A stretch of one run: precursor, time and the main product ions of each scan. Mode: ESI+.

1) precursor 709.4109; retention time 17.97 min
{"mz": 447.145, "int": 38},{"mz": 521.103, "int": 33},{"mz": 573.200, "int": 40}
{"mz": 607.205, "int": 63},{"mz": 608.240, "int": 74},{"mz": 653.231, "int": 193}
{"mz": 654.293, "int": 101},{"mz": 663.374, "int": 371},{"mz": 663.523, "int": 50}
{"mz": 664.423, "int": 212},{"mz": 665.484, "int": 75},{"mz": 693.276, "int": 999}
{"mz": 694.275, "int": 489},{"mz": 695.280, "int": 500}

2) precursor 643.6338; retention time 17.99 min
{"mz": 389.303, "int": 415},{"mz": 425.304, "int": 459},{"mz": 465.121, "int": 649}
{"mz": 511.147, "int": 596},{"mz": 571.116, "int": 560},{"mz": 581.316, "int": 474}
{"mz": 599.284, "int": 550},{"mz": 600.197, "int": 410},{"mz": 611.241, "int": 634}
{"mz": 615.335, "int": 419},{"mz": 622.647, "int": 582},{"mz": 624.589, "int": 999}
{"mz": 627.400, "int": 870},{"mz": 636.774, "int": 474}

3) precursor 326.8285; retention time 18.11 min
{"mz": 118.990, "int": 179},{"mz": 131.028, "int": 87},{"mz": 167.116, "int": 101}
{"mz": 186.237, "int": 999},{"mz": 187.157, "int": 298},{"mz": 241.273, "int": 117}
{"mz": 250.867, "int": 91},{"mz": 276.116, "int": 111},{"mz": 282.319, "int": 110}
{"mz": 286.147, "int": 120},{"mz": 295.178, "int": 100},{"mz": 304.148, "int": 262}
{"mz": 308.022, "int": 154},{"mz": 309.085, "int": 97}

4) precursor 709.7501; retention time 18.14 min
{"mz": 607.284, "int": 67},{"mz": 608.359, "int": 137},{"mz": 636.242, "int": 62}
{"mz": 653.262, "int": 125},{"mz": 654.167, "int": 55},{"mz": 654.434, "int": 52}
{"mz": 655.217, "int": 197},{"mz": 663.349, "int": 164},{"mz": 664.372, "int": 139}
{"mz": 664.703, "int": 49},{"mz": 693.299, "int": 999},{"mz": 694.239, "int": 353}
{"mz": 695.238, "int": 542},{"mz": 699.773, "int": 83}

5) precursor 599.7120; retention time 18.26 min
{"mz": 321.235, "int": 374},{"mz": 371.335, "int": 368},{"mz": 405.085, "int": 411}
{"mz": 416.178, "int": 354},{"mz": 467.272, "int": 378},{"mz": 525.459, "int": 408}
{"mz": 547.998, "int": 573},{"mz": 554.550, "int": 976},{"mz": 555.118, "int": 569}
{"mz": 555.297, "int": 421},{"mz": 560.859, "int": 703},{"mz": 580.297, "int": 999}
{"mz": 580.568, "int": 521},{"mz": 581.998, "int": 805}

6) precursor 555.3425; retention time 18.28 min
{"mz": 316.084, "int": 321},{"mz": 455.072, "int": 999},{"mz": 458.178, "int": 325}
{"mz": 495.007, "int": 742},{"mz": 506.113, "int": 657},{"mz": 507.709, "int": 416}
{"mz": 511.202, "int": 454},{"mz": 517.885, "int": 323},{"mz": 526.869, "int": 792}
{"mz": 533.535, "int": 365},{"mz": 538.241, "int": 439},{"mz": 538.974, "int": 384}
{"mz": 539.297, "int": 623},{"mz": 546.740, "int": 333}

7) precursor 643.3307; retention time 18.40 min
{"mz": 303.087, "int": 377},{"mz": 453.242, "int": 602},{"mz": 494.334, "int": 346}
{"mz": 528.319, "int": 585},{"mz": 560.866, "int": 413},{"mz": 563.272, "int": 375}
{"mz": 582.923, "int": 340},{"mz": 589.272, "int": 399},{"mz": 591.428, "int": 401}
{"mz": 597.888, "int": 341},{"mz": 599.162, "int": 814},{"mz": 599.342, "int": 431}
{"mz": 600.289, "int": 999},{"mz": 601.459, "int": 486}

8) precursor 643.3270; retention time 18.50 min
{"mz": 335.035, "int": 343},{"mz": 345.178, "int": 414},{"mz": 411.397, "int": 375}
{"mz": 440.023, "int": 305},{"mz": 512.242, "int": 363},{"mz": 513.897, "int": 339}
{"mz": 542.684, "int": 546},{"mz": 573.960, "int": 404},{"mz": 583.678, "int": 313}
{"mz": 599.173, "int": 999},{"mz": 600.219, "int": 304},{"mz": 605.459, "int": 341}
{"mz": 619.158, "int": 385},{"mz": 634.897, "int": 481}

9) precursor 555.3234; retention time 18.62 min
{"mz": 207.834, "int": 528},{"mz": 361.876, "int": 902},{"mz": 362.883, "int": 709}
{"mz": 409.053, "int": 349},{"mz": 433.257, "int": 330},{"mz": 455.082, "int": 999}
{"mz": 491.930, "int": 318},{"mz": 496.112, "int": 446},{"mz": 497.223, "int": 350}
{"mz": 512.374, "int": 299},{"mz": 512.688, "int": 420},{"mz": 515.617, "int": 366}
{"mz": 525.564, "int": 585},{"mz": 528.267, "int": 290}

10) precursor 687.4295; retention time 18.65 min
{"mz": 361.858, "int": 466},{"mz": 432.741, "int": 403},{"mz": 560.554, "int": 394}
{"mz": 595.869, "int": 999},{"mz": 597.440, "int": 392},{"mz": 599.187, "int": 392}
{"mz": 616.866, "int": 600},{"mz": 640.728, "int": 533},{"mz": 641.159, "int": 510}
{"mz": 641.598, "int": 636},{"mz": 662.789, "int": 423},{"mz": 678.048, "int": 721}
{"mz": 683.303, "int": 445},{"mz": 685.336, "int": 400}

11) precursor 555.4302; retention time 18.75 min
{"mz": 361.824, "int": 644},{"mz": 404.897, "int": 642},{"mz": 455.236, "int": 918}
{"mz": 493.576, "int": 791},{"mz": 495.063, "int": 979},{"mz": 497.079, "int": 916}
{"mz": 498.112, "int": 612},{"mz": 507.948, "int": 999},{"mz": 509.579, "int": 667}
{"mz": 510.739, "int": 775},{"mz": 513.702, "int": 722},{"mz": 537.280, "int": 597}
{"mz": 539.378, "int": 845},{"mz": 552.661, "int": 605}

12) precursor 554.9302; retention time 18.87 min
{"mz": 256.178, "int": 404},{"mz": 331.178, "int": 336},{"mz": 361.846, "int": 493}
{"mz": 431.087, "int": 619},{"mz": 492.119, "int": 427},{"mz": 492.994, "int": 347}
{"mz": 494.145, "int": 635},{"mz": 499.840, "int": 405},{"mz": 508.896, "int": 534}
{"mz": 511.189, "int": 999},{"mz": 518.366, "int": 441},{"mz": 531.733, "int": 538}
{"mz": 534.183, "int": 746},{"mz": 548.512, "int": 466}

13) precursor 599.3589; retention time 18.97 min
{"mz": 283.148, "int": 496},{"mz": 425.741, "int": 478},{"mz": 438.878, "int": 999}
{"mz": 467.147, "int": 482},{"mz": 470.116, "int": 491},{"mz": 471.884, "int": 443}
{"mz": 483.741, "int": 456},{"mz": 511.190, "int": 881},{"mz": 540.933, "int": 756}
{"mz": 555.310, "int": 464},{"mz": 574.471, "int": 411},{"mz": 575.333, "int": 473}
{"mz": 578.207, "int": 430},{"mz": 583.146, "int": 438}

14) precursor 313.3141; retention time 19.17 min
{"mz": 109.054, "int": 749},{"mz": 123.116, "int": 332},{"mz": 145.116, "int": 250}
{"mz": 165.042, "int": 330},{"mz": 187.022, "int": 282},{"mz": 190.178, "int": 156}
{"mz": 219.135, "int": 342},{"mz": 227.147, "int": 164},{"mz": 237.171, "int": 424}
{"mz": 238.187, "int": 999},{"mz": 238.876, "int": 524},{"mz": 274.092, "int": 256}
{"mz": 278.275, "int": 226},{"mz": 293.241, "int": 229}

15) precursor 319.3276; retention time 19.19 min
{"mz": 169.022, "int": 163},{"mz": 180.946, "int": 191},{"mz": 189.035, "int": 125}
{"mz": 216.976, "int": 266},{"mz": 231.020, "int": 926},{"mz": 257.116, "int": 167}
{"mz": 259.317, "int": 138},{"mz": 273.866, "int": 136},{"mz": 283.073, "int": 999}
{"mz": 284.037, "int": 143},{"mz": 299.154, "int": 163},{"mz": 301.101, "int": 698}
{"mz": 302.131, "int": 297},{"mz": 313.803, "int": 156}

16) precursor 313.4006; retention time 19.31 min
{"mz": 103.048, "int": 315},{"mz": 111.105, "int": 829},{"mz": 123.084, "int": 322}
{"mz": 125.094, "int": 999},{"mz": 143.052, "int": 307},{"mz": 159.147, "int": 337}
{"mz": 165.084, "int": 671},{"mz": 237.116, "int": 882},{"mz": 251.990, "int": 279}
{"mz": 257.147, "int": 533},{"mz": 285.272, "int": 616},{"mz": 294.116, "int": 682}
{"mz": 295.084, "int": 399},{"mz": 297.183, "int": 366}

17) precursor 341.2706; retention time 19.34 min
{"mz": 109.090, "int": 999},{"mz": 110.868, "int": 325},{"mz": 123.084, "int": 312}
{"mz": 184.991, "int": 292},{"mz": 231.210, "int": 245},{"mz": 247.084, "int": 447}
{"mz": 273.836, "int": 278},{"mz": 283.147, "int": 183},{"mz": 296.803, "int": 180}
{"mz": 312.271, "int": 256},{"mz": 319.741, "int": 711},{"mz": 322.147, "int": 375}
{"mz": 324.178, "int": 436},{"mz": 325.022, "int": 233}

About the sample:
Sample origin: Fungi
Acquired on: amaZon X
Preparation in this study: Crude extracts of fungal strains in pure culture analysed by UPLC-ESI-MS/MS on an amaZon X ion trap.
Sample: material: crude extract of pure fungal culture; setting: root endosphere isolate; method: UPLC-ESI-MS/MS, amaZon X
Data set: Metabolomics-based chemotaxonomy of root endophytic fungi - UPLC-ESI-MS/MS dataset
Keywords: Endophytes, Fungi
Accession: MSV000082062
